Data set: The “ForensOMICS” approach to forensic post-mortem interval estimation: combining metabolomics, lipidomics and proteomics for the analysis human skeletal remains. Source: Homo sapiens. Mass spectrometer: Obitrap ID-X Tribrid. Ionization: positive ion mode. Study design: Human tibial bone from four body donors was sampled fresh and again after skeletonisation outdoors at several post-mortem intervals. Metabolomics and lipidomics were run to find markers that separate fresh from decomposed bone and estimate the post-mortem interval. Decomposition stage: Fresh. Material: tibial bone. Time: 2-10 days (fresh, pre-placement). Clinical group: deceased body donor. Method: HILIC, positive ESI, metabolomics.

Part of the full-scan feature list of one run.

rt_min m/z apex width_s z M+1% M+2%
2.92 312.154 6.3e4 14 - - -
2.92 202.118 6.1e4 5 - - -
2.92 327.165 5.7e4 8 - - -
2.93 885.547 3.3e5 7 1 58 -
2.93 300.289 2.3e5 4 - - -
2.93 282.278 1.8e5 2 - - -
2.93 326.206 1.2e5 7 - - -
2.93 110.060 1.2e5 4 - - -
2.93 139.122 1.2e5 6 - - -
2.93 127.050 1.1e5 3 - - -
2.93 612.054 1.0e5 7 - - -
2.93 269.073 8.9e4 3 - - -
2.93 187.107 8.4e4 5 - - -
2.93 226.191 8.2e4 2 - - -
2.93 388.159 7.9e4 2 - - -
2.93 366.177 7.1e4 3 - - -
2.93 771.049 6.7e4 10 - - -
2.93 385.256 6.0e4 3 - - -
2.93 512.307 6.0e4 3 - - -
2.94 350.168 2.6e5 5 - - -
2.94 328.186 2.3e5 5 - - -
2.94 173.459 2.0e5 3 - - -
2.94 313.247 1.0e5 5 - - -
2.95 302.170 1.2e5 4 - - -
2.95 242.099 9.9e4 3 - - -
2.95 351.165 6.1e4 3 - - -
2.96 343.160 3.4e5 4 - - -
2.96 160.096 2.9e5 4 - - -
2.96 886.049 2.6e5 6 1 30 -
2.96 365.143 2.5e5 5 - - -
2.96 384.235 2.4e5 4 - - -
2.96 183.076 2.4e5 4 - - -
2.96 324.152 2.3e5 4 - - -
2.96 308.121 1.2e5 4 - - -
2.96 326.231 1.2e5 5 - - -
2.96 326.170 1.1e5 4 - - -
2.96 344.242 8.4e4 5 - - -
2.96 313.150 7.4e4 11 - - -
2.96 272.159 6.9e4 8 - - -
2.96 636.443 6.2e4 7 - - -
2.96 254.149 5.7e4 4 - - -
2.97 155.081 3.4e5 4 - - -
2.97 362.253 3.0e5 5 1 17 -
2.97 286.175 2.6e5 5 1 16 -
2.97 308.157 2.6e5 6 - - -
2.97 286.139 2.3e5 4 - - -
2.97 173.462 2.2e5 3 - - -
2.97 907.560 2.0e5 7 2 133 -
2.97 242.174 1.9e5 6 - - -
2.97 143.117 1.8e5 3 - - -
2.97 655.078 1.8e5 6 3 117 -
2.97 929.573 1.7e5 6 2 88 -
2.97 252.095 1.6e5 3 - - -
2.97 254.113 1.5e5 6 - - -
2.97 267.169 1.1e5 3 - - -
2.97 230.113 1.1e5 3 - - -
2.97 348.152 8.4e4 3 - - -
2.97 294.142 7.6e4 8 - - -
2.97 616.958 7.2e4 10 - - -
2.97 292.126 7.1e4 12 - - -
2.97 344.192 7.0e4 3 - - -
2.97 320.159 6.2e4 3 - - -
2.97 213.086 6.2e4 4 - - -
2.97 227.186 5.8e4 3 - - -
2.98 640.402 4.0e5 4 3 83 -
2.98 300.154 3.2e5 4 - - -
2.98 322.136 1.9e5 4 - - -
2.98 421.169 1.4e5 4 - - -
2.98 670.087 1.4e5 7 - - -
2.98 371.240 1.4e5 4 - - -
2.98 150.127 1.0e5 2 - - -
2.98 951.587 9.7e4 6 2 106 -
2.98 506.316 9.3e4 5 - - -
2.98 399.187 9.2e4 5 - - -
2.98 721.504 8.5e4 4 - - -
2.98 454.229 8.1e4 5 - - -
2.98 324.115 7.8e4 4 - - -
2.98 358.207 7.3e4 4 - - -
2.98 342.141 7.2e4 3 - - -
2.98 517.830 7.0e4 4 - - -
2.98 401.238 6.7e4 5 - - -
2.98 607.762 5.7e4 5 - - -
2.98 325.149 5.7e4 4 - - -
2.99 472.275 1.1e5 4 - - -
2.99 381.213 9.9e4 17 - - -
2.99 684.763 9.4e4 9 - - -
2.99 974.102 7.8e4 6 - - -
2.99 474.232 6.4e4 5 - - -
2.99 402.234 5.6e4 4 - - -
3.00 214.118 2.6e5 4 - - -
3.00 264.131 1.7e5 5 - - -
3.00 505.273 1.5e5 3 - - -
3.00 321.153 1.4e5 4 - - -
3.00 467.285 7.9e4 5 - - -
3.00 251.099 7.2e4 5 - - -
3.00 184.985 6.9e4 15 - - -
3.00 336.171 6.0e4 4 - - -
3.02 483.291 2.5e5 2 - - -
3.02 418.264 2.3e5 5 - - -
3.02 462.290 1.4e5 5 - - -
